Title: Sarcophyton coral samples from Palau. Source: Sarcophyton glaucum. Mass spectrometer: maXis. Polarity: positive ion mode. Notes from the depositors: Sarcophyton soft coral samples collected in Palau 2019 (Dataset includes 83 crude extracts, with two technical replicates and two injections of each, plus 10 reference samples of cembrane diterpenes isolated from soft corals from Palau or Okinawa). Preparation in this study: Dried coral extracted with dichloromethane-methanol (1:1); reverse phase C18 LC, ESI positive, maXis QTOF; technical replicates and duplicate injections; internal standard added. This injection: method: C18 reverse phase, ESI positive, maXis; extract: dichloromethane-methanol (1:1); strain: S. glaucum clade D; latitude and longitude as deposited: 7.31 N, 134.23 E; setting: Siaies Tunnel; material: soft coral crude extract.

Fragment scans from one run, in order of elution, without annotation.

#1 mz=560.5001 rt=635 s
major [over 25%]: 560.500. moderate [5 to 25%]: 303.181. minor [up to 5%]: 558.521 302.274 557.455 304.183 558.454 355.180 159.095 227.163 543.476 171.090 237.095 327.213 389.191 323.137 158.944 444.253 558.956.

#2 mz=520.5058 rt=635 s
major [over 25%]: 264.254. moderate [5 to 25%]: 265.257 282.264 252.252. minor [up to 5%]: 283.267.

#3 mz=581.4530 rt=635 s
major [over 25%]: 581.453 579.434. moderate [5 to 25%]: 325.205 328.222 579.352 537.464 323.191 327.182 579.487 326.204 282.266 276.214 327.218. minor [up to 5%]: 294.235 578.428 264.254 538.465 578.654 324.343 175.127 285.107 323.244 578.588 123.088 307.195 283.276 579.205 252.250 329.208 578.515 199.124.

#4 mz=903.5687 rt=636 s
major [over 25%]: 903.569 625.265 538.253 626.269 565.245 885.556. moderate [5 to 25%]: 607.252 537.247 886.561 566.249 581.273 539.256 503.241 608.259 624.261 521.248 627.270 504.246 887.563 606.244. minor [up to 5%]: 522.254.

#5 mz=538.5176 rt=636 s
major [over 25%]: 264.253. moderate [5 to 25%]: 282.264 265.257 252.253 536.607.

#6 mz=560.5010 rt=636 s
major [over 25%]: 560.502. moderate [5 to 25%]: 557.454 558.524 303.183 558.477. minor [up to 5%]: 558.407 282.268 301.192 302.272.

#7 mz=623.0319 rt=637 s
major [over 25%]: 623.032 540.004 558.015 477.985. moderate [5 to 25%]: 475.989 455.983 393.963 415.967 619.526 541.006 331.943 367.217 621.456 413.970 351.952 307.191 363.275 620.534. minor [up to 5%]: 289.928 457.974 369.233 352.938 275.186 125.965.

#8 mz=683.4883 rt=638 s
major [over 25%]: 680.527 399.243 683.487 681.533 616.529 424.278. moderate [5 to 25%]: 617.529 360.279 383.247 400.248 425.283 339.217 361.281 362.293 623.466. minor [up to 5%]: 384.252 427.240 618.529 401.250.

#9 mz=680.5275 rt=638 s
major [over 25%]: 680.528 424.278 616.528 399.244. moderate [5 to 25%]: 617.532 425.285 360.279 400.246 383.247 361.281 678.521. minor [up to 5%]: 362.290 618.530 677.519 367.219 545.490 323.222 426.281 445.251 427.243 378.283 339.217 619.539 665.497 138.028 84.993 423.291 226.932.

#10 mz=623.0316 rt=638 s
major [over 25%]: 623.033 540.004 477.984 558.014. moderate [5 to 25%]: 393.963 475.990 455.981 413.969 415.966 541.007 331.944 367.214 559.019 620.529 478.979 351.950 619.525. minor [up to 5%]: 457.980 371.958 369.232 621.452 353.943 289.928.

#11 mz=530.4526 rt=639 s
major [over 25%]: 530.453 274.199. moderate [5 to 25%]: 275.200 158.940 226.932 528.401. minor [up to 5%]: 90.941 121.072 109.070.

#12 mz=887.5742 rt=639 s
major [over 25%]: 609.270 591.260 887.573 610.273 592.263 608.263. moderate [5 to 25%]: 549.248 611.275 559.236 531.241 869.564 593.266 870.564 550.251. minor [up to 5%]: 548.243.

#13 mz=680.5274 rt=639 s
major [over 25%]: 680.527 424.279 616.528. moderate [5 to 25%]: 360.279 617.527 425.283. minor [up to 5%]: 362.297 399.245 678.507 361.284 618.532 545.492 677.534 677.453 678.447 422.286 665.505 276.116 611.481.

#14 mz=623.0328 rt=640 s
major [over 25%]: 623.033 540.003 477.985 558.016. moderate [5 to 25%]: 475.986 393.961 455.982 413.969 541.006 415.963 353.945 331.939 269.918 351.948 289.934 620.530 621.440 369.233 290.913 619.532. minor [up to 5%]: 291.928 395.959 478.985 457.988 84.993 333.938.

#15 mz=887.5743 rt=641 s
major [over 25%]: 591.260 609.271 592.264 887.573. moderate [5 to 25%]: 610.275 608.262 869.564 531.236 549.247 559.232 593.264 870.567. minor [up to 5%]: 532.240 611.276.

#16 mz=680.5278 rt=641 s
major [over 25%]: 680.527 424.278. moderate [5 to 25%]: 616.530 617.531 425.282 360.284 677.532 362.289 361.291. minor [up to 5%]: 677.484 678.505 426.278 678.592 618.536 613.529 611.464 301.092 327.214 665.495 545.498 84.993 349.263 139.034 275.112 479.302 515.455 677.431 101.039 399.247 501.473 420.285 546.485.

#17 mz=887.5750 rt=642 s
major [over 25%]: 591.260 609.270 592.263. moderate [5 to 25%]: 887.572 610.273 608.265 531.237 869.562 559.231 549.247 593.266. minor [up to 5%]: 870.564 611.277.

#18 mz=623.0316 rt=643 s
major [over 25%]: 623.032 540.005 477.987 558.014. moderate [5 to 25%]: 475.991 455.985 413.970 393.962 541.006 289.929 351.955 415.965 353.946 565.459 331.938 457.981 352.932 290.916. minor [up to 5%]: 621.500 373.955 292.907 478.990 309.938 621.422 269.921.

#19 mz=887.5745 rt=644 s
major [over 25%]: 591.259 609.270 592.263. moderate [5 to 25%]: 887.574 610.273 608.264 869.564 531.236 559.231 593.265 549.246 870.567. minor [up to 5%]: 532.241.

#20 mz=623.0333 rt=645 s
major [over 25%]: 623.031 540.003 477.986. moderate [5 to 25%]: 558.016 393.963 475.988 455.985 413.969 351.948 331.939 541.009 415.963 289.932 621.499 565.453 269.923. minor [up to 5%]: 125.962 247.914 373.958 395.965 369.229 457.985 559.018.

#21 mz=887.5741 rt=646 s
major [over 25%]: 591.260 609.270 592.263 887.573. moderate [5 to 25%]: 610.273 608.262 531.238 869.563 559.233 593.265 870.566 549.247. minor [up to 5%]: 532.240.

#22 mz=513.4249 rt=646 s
major [over 25%]: 513.424. moderate [5 to 25%]: 256.248 283.250. minor [up to 5%]: 284.252 356.379 274.263 158.942 257.257 510.581 405.226 511.255.

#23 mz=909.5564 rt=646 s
major [over 25%]: 631.253 909.558 632.257 537.227. moderate [5 to 25%]: 555.235 613.241 587.264 581.214 556.240 538.227 633.257 582.220 588.268 630.243 614.244 629.233. minor [up to 5%]: 628.244.

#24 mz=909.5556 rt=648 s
major [over 25%]: 631.253 909.557 632.257. moderate [5 to 25%]: 555.235 537.222 613.239 587.262 581.216 633.258 538.230 556.239 629.238 614.247 588.264. minor [up to 5%]: 582.219 628.238.

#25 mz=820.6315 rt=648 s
major [over 25%]: 820.631. minor [up to 5%]: 818.622 760.532 759.531 817.616 753.551 496.316 761.544.

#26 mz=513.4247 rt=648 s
major [over 25%]: 513.426 256.249. moderate [5 to 25%]: 283.249 284.253. minor [up to 5%]: 510.587 357.381 282.262 511.377 511.248 209.054 511.586 258.254 356.379 228.211 285.257 293.198.

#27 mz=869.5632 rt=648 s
major [over 25%]: 869.562 591.259. moderate [5 to 25%]: 592.263. minor [up to 5%]: 593.270.

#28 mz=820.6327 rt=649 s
major [over 25%]: 820.633. minor [up to 5%]: 818.614 759.539 496.322 184.051 760.533 817.615.

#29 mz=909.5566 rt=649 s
major [over 25%]: 631.253 909.555 632.257. moderate [5 to 25%]: 537.226 555.235 581.217 613.243 587.264 538.231 633.260 628.251 556.240 609.237 610.238 582.214 614.246 588.268. minor [up to 5%]: 627.245 629.240 630.240.

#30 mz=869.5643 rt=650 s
major [over 25%]: 869.562 591.259. moderate [5 to 25%]: 592.261 593.272. minor [up to 5%]: 867.656 533.257.

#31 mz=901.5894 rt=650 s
major [over 25%]: 591.258 607.256 592.263 609.236 625.268 627.244. moderate [5 to 25%]: 608.260 901.588 626.270 623.284 869.559 565.236 610.253 593.277 531.238 628.243 624.269 559.232 899.674 885.556 563.263 622.274 886.557 503.235 577.206 629.243. minor [up to 5%]: 619.285 897.608 575.228 899.763 870.573 549.208 898.666 561.228.

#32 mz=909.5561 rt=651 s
major [over 25%]: 631.253 909.556 632.256 537.224. moderate [5 to 25%]: 555.234 613.241 581.216 587.263 538.228 633.260 556.239 582.218 614.244 588.264.

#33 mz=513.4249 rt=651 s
major [over 25%]: 513.424. moderate [5 to 25%]: 256.246 283.250 257.251. minor [up to 5%]: 284.251 510.588 274.265 254.240 511.207 357.379 102.058 356.379 311.278 137.098.

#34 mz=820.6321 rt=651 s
major [over 25%]: 820.631. moderate [5 to 25%]: 818.615 759.539. minor [up to 5%]: 635.532 817.610 760.537 146.954 613.556 184.051 818.103 817.675 383.353 91.022 496.320 338.253 196.023 253.158 567.485 610.511.

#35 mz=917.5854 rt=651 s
major [over 25%]: 551.263 917.583 552.268 639.280. moderate [5 to 25%]: 640.285 553.278 830.577 641.274 607.258 831.578. minor [up to 5%]: 638.272.

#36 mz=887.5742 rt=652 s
major [over 25%]: 591.260 609.270 592.262. moderate [5 to 25%]: 887.573 610.273 608.263 531.237 869.563 559.233 593.267 549.248 870.566. minor [up to 5%]: 532.240.

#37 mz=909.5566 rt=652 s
major [over 25%]: 631.255 909.555 632.258. moderate [5 to 25%]: 537.225 555.234 613.242 587.265 581.214 538.228 633.262 556.242 588.264 614.246 582.221.

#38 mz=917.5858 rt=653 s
major [over 25%]: 551.265 552.267 917.583 639.281 640.285. moderate [5 to 25%]: 553.277 830.577 641.265 831.582 885.551 591.260 915.640 638.261. minor [up to 5%]: 578.229 621.282 606.247 609.265 592.270 607.263.

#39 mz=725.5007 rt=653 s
major [over 25%]: 725.499 441.253 442.260. moderate [5 to 25%]: 381.232 425.257 723.560 685.435 382.237 711.554 165.069 722.575 666.499 686.431 665.474 586.522 409.227 469.251 104.077 712.561 427.286. minor [up to 5%]: 365.234 667.538 367.209 349.263 235.023 428.377 371.241 427.257 473.334 551.317 317.160 543.439 200.146 389.263 510.486.

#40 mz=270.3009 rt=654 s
major [over 25%]: 270.300 186.200. moderate [5 to 25%]: 226.235. minor [up to 5%]: 187.205 184.185 227.237 133.073 100.045 160.098 83.049 114.099 102.095.
